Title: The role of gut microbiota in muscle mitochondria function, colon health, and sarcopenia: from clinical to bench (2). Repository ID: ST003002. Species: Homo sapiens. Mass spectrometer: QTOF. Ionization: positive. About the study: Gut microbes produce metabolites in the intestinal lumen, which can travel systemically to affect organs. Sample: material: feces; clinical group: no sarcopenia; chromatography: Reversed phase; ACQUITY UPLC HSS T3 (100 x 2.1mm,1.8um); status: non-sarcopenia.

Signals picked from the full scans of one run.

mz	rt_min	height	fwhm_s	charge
286.144	7.42	2.4e3	3	1
440.336	7.44	1.9e3	5	1
297.242	7.44	1.2e3	4	-
357.279	7.46	3.4e3	3	1
613.230	7.46	2.4e3	3	1
573.238	7.47	1.7e3	3	1
553.210	7.48	1.7e3	3	1
581.238	7.49	1.8e3	4	1
357.279	7.54	1.7e3	3	-
300.290	7.55	8.0e3	3	1
282.279	7.55	3.4e3	3	1
675.541	7.56	3.6e3	3	1
393.287	7.58	2.1e5	3	1
376.260	7.58	8.0e4	3	1
398.242	7.58	5.7e4	4	1
773.493	7.58	3.0e4	2	1
751.511	7.58	4.8e3	2	1
414.215	7.58	3.3e3	4	1
768.536	7.58	1.7e3	2	1
803.544	7.65	8.8e4	3	1
391.285	7.65	6.8e4	3	1
413.267	7.65	1.8e4	4	1
798.587	7.65	1.4e4	3	1
373.274	7.65	8.6e3	3	1
888.519	7.65	7.1e3	3	1
355.263	7.65	3.6e3	3	1
819.513	7.65	2.0e3	3	1
429.240	7.65	1.9e3	3	1
408.310	7.65	1.3e3	3	-
416.337	7.69	1.4e3	6	1
415.212	7.73	1.1e5	3	1
432.239	7.73	7.1e4	3	1
437.194	7.73	2.9e4	3	1
453.167	7.73	8.7e3	3	1
119.085	7.73	6.1e3	3	1
281.138	7.73	2.3e3	3	1
135.081	7.73	2.2e3	3	-
851.395	7.73	2.1e3	2	1
460.269	7.73	1.3e3	4	1
305.248	7.75	5.6e3	3	1
345.240	7.75	1.6e3	3	-
406.295	7.79	2.2e3	3	1
799.510	7.79	1.5e3	2	1
411.250	7.79	1.4e3	3	-
302.306	7.81	1.7e3	8	-
337.235	7.84	1.9e3	4	-
227.126	7.88	3.5e3	36	-
589.233	7.93	1.9e3	3	1
209.154	7.93	1.4e3	3	-
415.212	7.96	7.0e3	3	1
437.193	7.96	3.2e3	3	1
440.277	7.99	3.0e3	3	1
442.353	8.00	1.1e4	5	1
305.247	8.05	6.5e3	3	1
203.180	8.06	2.1e3	3	-
499.375	8.06	1.6e3	3	1
441.373	8.07	4.0e4	3	1
423.363	8.07	3.0e4	3	1
459.383	8.07	1.5e4	3	1
953.779	8.07	1.1e4	3	1
975.760	8.07	3.1e3	2	1
217.195	8.07	2.3e3	4	-
405.351	8.07	2.2e3	4	1
147.117	8.07	1.7e3	4	-
207.174	8.07	1.4e3	4	-
415.212	8.10	3.1e3	3	1
437.193	8.10	1.4e3	4	1
442.353	8.13	1.9e3	6	-
353.269	8.15	5.6e3	3	1
393.261	8.15	5.4e3	3	1
440.277	8.16	8.3e3	3	1
462.258	8.16	2.5e3	3	1
423.362	8.17	4.0e3	3	-
459.383	8.17	2.8e3	3	-
441.372	8.18	5.6e3	3	1
531.228	8.18	2.1e3	2	1
281.247	8.18	1.2e3	31	-
330.337	8.19	1.1e4	4	1
553.210	8.19	2.0e3	3	1
374.363	8.23	5.1e3	3	1
448.155	8.23	2.2e3	3	1
360.103	8.23	1.9e3	3	1
502.163	8.23	1.4e3	3	1
185.115	8.24	1.9e3	35	-
337.235	8.24	1.5e3	3	-
297.242	8.24	1.3e3	13	1
393.261	8.25	5.5e3	3	1
353.269	8.25	4.5e3	2	1
892.549	8.27	2.3e3	2	1
500.260	8.27	1.9e3	2	-
865.530	8.27	2.5e3	2	1
785.594	8.29	2.6e5	4	1
357.280	8.29	3.7e4	4	1
431.256	8.29	1.1e4	4	1
823.546	8.29	8.9e3	3	1
767.581	8.29	3.0e3	4	1
807.576	8.30	2.7e5	4	1
415.282	8.30	9.5e3	4	1
410.326	8.30	1.4e3	5	-
478.292	8.31	2.1e3	3	1
805.557	8.33	3.1e3	2	1
424.343	8.34	3.6e4	4	1
413.266	8.34	5.5e3	3	1
408.311	8.34	5.0e3	3	1
442.352	8.34	4.6e3	6	1
429.240	8.34	1.9e3	3	-
852.624	8.35	3.0e3	2	1
420.341	8.36	9.1e3	3	1
438.352	8.36	4.7e3	3	1
419.334	8.36	3.6e3	4	-
460.333	8.36	2.1e3	3	1
339.251	8.36	2.0e3	3	-
542.321	8.37	9.2e3	3	1
875.694	8.37	3.2e3	3	1
520.340	8.37	2.4e4	3	1
297.242	8.42	1.5e3	28	-
98.975	8.44	6.6e3	42	-
140.002	8.44	1.6e3	42	-
87.044	8.45	1.9e3	28	-
180.978	8.47	1.4e3	23	-
515.233	8.48	1.4e3	3	1
468.368	8.49	1.5e3	4	1
392.254	8.50	1.9e3	3	-
439.357	8.55	1.2e4	3	1
421.346	8.55	5.5e3	3	1
457.367	8.55	3.4e3	3	1
338.034	8.57	1.2e3	3	-
537.216	8.57	1.3e4	3	1
515.234	8.57	1.2e4	3	1
325.237	8.59	1.3e3	3	-
223.170	8.64	2.1e4	3	1
301.216	8.66	5.5e3	3	1
341.208	8.66	2.5e3	3	1
444.368	8.67	2.7e3	5	1
454.293	8.69	9.7e3	3	1
476.274	8.69	2.8e3	4	1
400.343	8.72	2.8e4	6	1
499.239	8.73	7.8e3	3	1
496.340	8.77	6.5e3	3	1
518.321	8.77	2.0e3	3	1
303.233	8.83	1.6e5	6	1
343.225	8.83	7.4e4	4	1
189.164	8.83	2.7e3	6	1
359.198	8.83	2.0e3	5	-
121.101	8.83	1.4e3	7	-
161.133	8.83	1.2e3	6	-
285.222	8.84	1.5e3	6	1
393.261	8.87	3.3e3	3	1
425.378	8.91	5.2e3	3	-
645.433	8.91	5.0e3	3	1
341.283	8.92	2.9e3	3	1
191.180	8.92	1.4e3	3	-
365.206	8.94	1.7e3	3	-
426.359	8.97	6.6e4	6	1
480.308	8.99	2.4e3	3	1
393.261	9.01	7.6e3	4	1
353.269	9.01	3.0e3	7	1
461.398	9.01	3.5e3	4	1
279.232	9.01	1.5e3	16	-
522.356	9.07	1.6e4	3	1
544.337	9.07	4.7e3	3	1
305.247	9.11	7.0e3	3	1
367.222	9.11	2.7e3	4	1
271.242	9.21	5.2e3	4	1
289.253	9.21	4.8e3	4	1
461.362	9.26	1.4e3	3	1
501.355	9.26	8.3e3	3	1
443.352	9.26	5.8e3	3	1
425.342	9.26	3.2e3	4	-
227.126	9.32	4.1e3	33	-
295.227	9.35	1.4e3	4	-
510.355	9.36	2.5e3	4	1
185.115	9.45	2.8e3	23	-
353.269	9.45	8.8e3	4	1
375.251	9.45	7.6e3	3	1
335.258	9.45	3.6e3	4	1
291.269	9.50	2.2e4	3	1
395.277	9.50	4.4e3	3	1
355.284	9.50	2.7e3	3	1
443.352	9.52	1.2e3	7	1
501.355	9.54	1.5e3	6	1
431.316	9.58	5.5e4	3	1
453.297	9.58	3.4e3	3	1
883.604	9.58	2.6e3	3	1
319.224	9.63	2.3e3	7	-
395.277	9.64	9.4e3	3	1
355.284	9.64	1.7e3	4	1
341.206	9.64	1.4e3	5	-
297.242	9.70	1.4e3	8	-
366.261	9.74	2.0e3	3	1
399.287	9.75	1.5e4	3	1
359.294	9.75	2.9e3	3	1
546.352	9.75	1.5e3	3	1
415.261	9.75	1.4e3	3	1
897.489	9.75	1.3e3	3	1
562.381	9.75	1.2e3	3	-
428.373	9.79	4.5e3	8	1
345.237	9.84	1.6e3	8	1
283.264	9.85	1.3e4	4	1
445.163	9.85	2.8e3	3	1
645.503	9.85	2.5e3	3	1
265.253	9.85	1.4e3	5	1
705.435	9.85	1.2e3	2	1
323.256	9.85	8.8e3	4	1
324.291	9.93	5.1e4	3	1
346.272	9.93	2.8e3	3	1
227.126	9.96	3.8e3	10	-
185.115	9.96	2.5e3	10	-
87.044	9.98	1.3e3	11	-
600.467	10.05	1.2e3	8	1
343.222	10.08	2.2e3	6	1
321.240	10.09	1.3e4	4	1
299.258	10.09	3.7e3	4	1
281.247	10.09	3.5e3	4	1
641.472	10.09	1.4e3	4	1
556.441	10.09	1.7e3	7	1
590.308	10.12	1.2e3	6	1
512.415	10.13	2.0e3	7	1
485.323	10.13	1.8e3	9	1
468.389	10.17	2.2e3	7	-
445.331	10.18	2.3e3	9	1
429.319	10.18	1.5e3	7	1
424.363	10.19	2.0e3	6	1
441.372	10.19	5.3e3	3	1
501.355	10.21	4.0e3	3	1
461.362	10.21	1.5e3	4	1
443.351	10.21	1.2e3	4	-
431.352	10.34	1.4e3	3	1
441.297	10.35	2.6e3	3	1
436.341	10.35	1.2e3	3	-
433.332	10.38	9.4e3	3	1
441.261	10.39	1.5e3	3	1
300.290	10.39	1.0e4	4	1
377.266	10.39	2.7e3	3	1
618.427	10.45	1.2e3	4	-
227.125	10.46	2.8e3	6	1
185.115	10.46	2.1e3	5	-
550.257	10.47	3.6e3	3	1
377.266	10.55	3.3e3	3	1
658.509	10.60	1.6e3	8	1
227.126	10.61	1.9e3	23	-
614.483	10.63	2.8e3	9	1
618.426	10.64	1.2e3	5	-
326.306	10.66	4.6e4	3	1
570.457	10.67	4.1e3	8	1
526.431	10.71	5.1e3	8	1
538.387	10.72	1.1e4	11	-
482.405	10.73	5.9e3	8	1
487.360	10.73	2.1e3	8	1
560.368	10.73	1.4e3	12	1
438.379	10.74	4.4e3	9	-
443.334	10.75	2.9e3	9	-
539.390	10.75	2.2e3	12	-
394.353	10.78	2.3e3	10	1
399.308	10.78	1.7e3	9	1
367.284	10.78	1.3e3	3	-
594.282	10.83	1.5e3	3	-
595.288	10.83	1.3e3	3	1
256.264	10.83	1.2e3	3	-
551.264	10.84	1.5e3	3	1
600.417	10.88	2.2e4	3	1
599.409	10.88	1.8e3	3	-
610.183	10.92	2.3e3	17	1
531.273	10.94	1.3e3	3	1
654.331	10.98	1.6e3	2	1
394.332	10.99	1.4e3	3	-
600.417	11.03	6.1e3	3	1
282.279	11.03	1.8e3	5	1
379.282	11.05	3.7e3	3	1
369.298	11.13	3.6e3	3	1
610.183	11.13	2.8e3	4	1
540.446	11.15	1.9e3	11	1
584.472	11.15	1.4e3	11	1
379.282	11.22	2.4e3	3	1
536.277	11.23	2.1e3	3	1
600.416	11.27	2.9e3	4	1
496.420	11.27	2.3e3	6	1
611.184	11.28	1.4e3	6	-
452.394	11.29	1.8e3	6	1
457.350	11.29	1.3e3	10	1
447.347	11.32	3.4e3	7	1
469.329	11.34	3.2e3	6	1
203.180	11.35	1.5e3	5	-
425.379	11.36	6.1e4	4	1
921.791	11.36	4.3e4	3	1
443.389	11.36	7.2e3	5	1
407.367	11.36	4.9e3	5	1
147.117	11.36	1.5e3	4	-
207.174	11.36	1.4e3	5	-
217.195	11.37	2.8e3	5	1
610.184	11.42	2.7e3	9	-
227.126	11.43	1.4e3	7	-
593.275	11.47	5.1e3	3	1
328.321	11.47	2.5e3	3	1
592.266	11.47	1.2e3	4	-
427.358	11.53	4.1e4	3	1
445.368	11.53	7.8e3	4	1
165.091	11.53	1.5e3	4	-
425.305	11.54	1.2e3	7	1
485.361	11.55	2.9e4	3	1
447.286	11.55	1.7e3	5	1
425.378	11.58	4.6e3	4	1
338.342	11.59	5.6e3	6	1
395.313	11.67	1.5e3	3	-
485.360	11.71	3.8e3	5	1
589.244	11.74	1.3e3	4	1
469.329	11.76	3.6e3	4	1
610.183	11.97	1.6e3	13	-
529.889	12.06	1.2e3	4	1
227.126	12.06	4.0e3	4	1
107.967	12.07	1.7e3	3	-
130.109	12.07	1.4e3	3	-
80.948	12.07	1.2e3	2	-
268.999	12.10	2.6e4	2	1
104.993	12.10	1.4e4	3	-
186.995	12.10	7.9e3	2	-
104.108	12.10	7.9e3	3	-
351.002	12.10	5.4e3	2	-
433.005	12.10	5.1e3	2	-
515.007	12.10	3.3e3	2	-
284.972	12.11	5.9e3	2	-
262.981	12.12	5.9e3	2	-
344.984	12.12	3.4e3	2	-
247.004	12.12	1.7e3	1	-
420.970	12.13	2.5e3	3	-
180.978	12.14	5.7e3	16	-
240.987	12.14	4.4e3	3	-
124.024	12.14	3.4e3	3	1
322.990	12.14	2.5e3	2	-
398.976	12.15	1.9e3	2	1
338.968	12.16	9.7e3	8	1
256.965	12.16	6.8e4	4	1
414.954	12.16	1.9e4	3	1
572.942	12.16	6.6e3	3	1
496.956	12.16	3.5e3	5	1
157.018	12.16	3.5e3	9	-
297.991	12.16	2.9e3	4	-
730.930	12.16	1.6e3	2	-
654.944	12.16	1.4e3	4	-
260.957	12.16	1.4e3	6	-
98.976	12.17	4.4e4	7	1
140.002	12.17	1.1e4	8	1
274.937	12.17	3.1e3	4	-
432.926	12.17	1.4e3	4	-
158.997	12.17	1.3e3	7	-
315.006	12.17	1.2e3	4	-
159.970	12.17	1.2e3	9	-
276.932	12.17	1.2e3	5	-
157.974	12.18	4.0e3	8	-
104.993	12.33	1.2e3	10	-
185.115	12.35	3.0e3	19	-
163.133	12.44	1.4e3	16	-
256.964	12.50	1.8e3	13	-
180.978	12.51	1.5e3	13	-
136.922	12.83	1.2e3	29	-
177.948	12.84	1.6e3	28	-
103.956	12.99	4.7e3	43	-
105.954	13.03	2.2e3	41	-
